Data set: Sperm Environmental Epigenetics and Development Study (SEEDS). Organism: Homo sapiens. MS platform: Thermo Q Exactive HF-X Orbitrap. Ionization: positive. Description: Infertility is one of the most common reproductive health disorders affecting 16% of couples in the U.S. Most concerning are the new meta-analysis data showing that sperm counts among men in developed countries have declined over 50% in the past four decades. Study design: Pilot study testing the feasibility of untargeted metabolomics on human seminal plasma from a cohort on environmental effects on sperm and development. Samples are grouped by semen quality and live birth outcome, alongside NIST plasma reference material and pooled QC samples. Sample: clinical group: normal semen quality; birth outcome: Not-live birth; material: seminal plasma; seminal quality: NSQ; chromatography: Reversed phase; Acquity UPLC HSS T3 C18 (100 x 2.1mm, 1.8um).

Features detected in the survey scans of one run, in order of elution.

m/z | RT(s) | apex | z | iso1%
210.061 | 49 | 8.3e6 | - | -
157.011 | 49 | 8.0e6 | 1 | 17
438.981 | 49 | 7.2e6 | - | -
147.029 | 49 | 6.6e6 | - | -
333.140 | 49 | 6.2e6 | - | -
146.081 | 49 | 6.0e6 | - | -
143.034 | 49 | 5.2e6 | - | -
292.959 | 49 | 3.8e6 | - | -
139.003 | 49 | 3.7e6 | - | -
230.990 | 49 | 3.6e6 | - | -
207.050 | 49 | 3.5e6 | - | -
423.008 | 49 | 3.3e6 | - | -
437.973 | 49 | 3.2e6 | - | -
102.027 | 49 | 2.5e6 | - | -
206.102 | 49 | 1.8e6 | - | -
111.092 | 49 | 1.4e6 | - | -
189.039 | 49 | 1.4e6 | - | -
124.039 | 49 | 1.4e6 | - | -
293.106 | 49 | 9.0e5 | - | -
293.134 | 49 | 8.9e5 | - | -
304.648 | 49 | 8.0e5 | - | -
202.598 | 49 | 7.6e5 | - | -
324.059 | 49 | 7.0e5 | - | -
243.183 | 49 | 7.0e5 | - | -
237.079 | 49 | 6.6e5 | - | -
319.140 | 50 | 1.7e7 | 1 | 15
212.109 | 50 | 6.1e6 | 2 | 18
151.561 | 50 | 4.4e6 | - | -
216.098 | 50 | 3.6e6 | - | -
185.042 | 50 | 3.1e6 | - | -
198.029 | 50 | 2.1e6 | - | -
214.071 | 50 | 2.0e6 | - | -
93.602 | 50 | 1.6e6 | - | -
334.124 | 50 | 1.1e6 | - | -
122.974 | 50 | 8.8e5 | - | -
411.022 | 50 | 8.1e5 | - | -
130.982 | 50 | 7.3e5 | - | -
249.098 | 52 | 5.4e6 | - | -
216.626 | 52 | 4.7e6 | - | -
146.045 | 52 | 4.6e6 | - | -
272.627 | 52 | 3.6e6 | - | -
319.486 | 52 | 3.3e6 | - | -
111.055 | 52 | 3.2e6 | - | -
385.855 | 52 | 3.1e6 | - | -
357.160 | 52 | 2.8e6 | - | -
278.153 | 52 | 2.6e6 | - | -
221.103 | 52 | 2.5e6 | - | -
268.106 | 52 | 2.0e6 | - | -
200.092 | 52 | 1.8e6 | - | -
332.648 | 52 | 1.3e6 | - | -
289.091 | 52 | 8.3e5 | - | -
148.976 | 52 | 8.2e5 | - | -
292.102 | 52 | 9.3e6 | - | -
113.023 | 52 | 9.0e6 | - | -
350.909 | 52 | 6.1e6 | - | -
159.029 | 52 | 5.9e6 | - | -
204.010 | 52 | 5.0e6 | - | -
338.126 | 52 | 4.7e6 | 2 | 31
697.228 | 52 | 4.6e6 | 1 | 32
111.008 | 52 | 4.6e6 | - | -
194.048 | 52 | 4.5e6 | - | -
276.964 | 52 | 4.4e6 | - | -
351.160 | 52 | 4.4e6 | - | -
357.100 | 52 | 3.7e6 | 2 | 28
365.086 | 52 | 3.3e6 | - | -
196.013 | 52 | 3.0e6 | - | -
131.034 | 52 | 2.7e6 | - | -
241.202 | 52 | 2.5e6 | - | -
260.992 | 52 | 1.6e6 | - | -
121.028 | 52 | 1.5e6 | - | -
291.069 | 52 | 1.5e6 | - | -
454.156 | 52 | 1.3e6 | - | -
349.110 | 52 | 1.1e6 | - | -
256.081 | 52 | 9.4e5 | - | -
174.076 | 52 | 7.8e5 | - | -
192.123 | 54 | 7.3e6 | - | -
174.087 | 54 | 3.4e6 | - | -
215.606 | 54 | 2.7e6 | - | -
350.144 | 54 | 1.5e6 | - | -
553.278 | 55 | 2.0e7 | 2 | 61
339.176 | 55 | 5.9e6 | - | -
216.123 | 55 | 4.2e6 | - | -
310.113 | 55 | 4.0e6 | - | -
299.085 | 55 | 3.5e6 | - | -
236.998 | 55 | 8.3e5 | - | -
119.083 | 56 | 1.7e7 | - | -
138.091 | 56 | 1.4e7 | - | -
219.098 | 56 | 7.9e6 | - | -
162.076 | 56 | 5.8e6 | - | -
200.128 | 56 | 2.3e6 | - | -
202.039 | 56 | 7.6e5 | - | -
373.184 | 56 | 7.4e5 | - | -
140.068 | 57 | 2.3e7 | - | -
424.188 | 57 | 2.1e7 | - | -
130.098 | 57 | 8.5e6 | - | -
144.102 | 57 | 7.2e6 | - | -
324.651 | 57 | 6.0e6 | - | -
233.113 | 57 | 2.0e6 | - | -
396.509 | 57 | 1.8e6 | - | -
95.016 | 57 | 1.6e6 | - | -
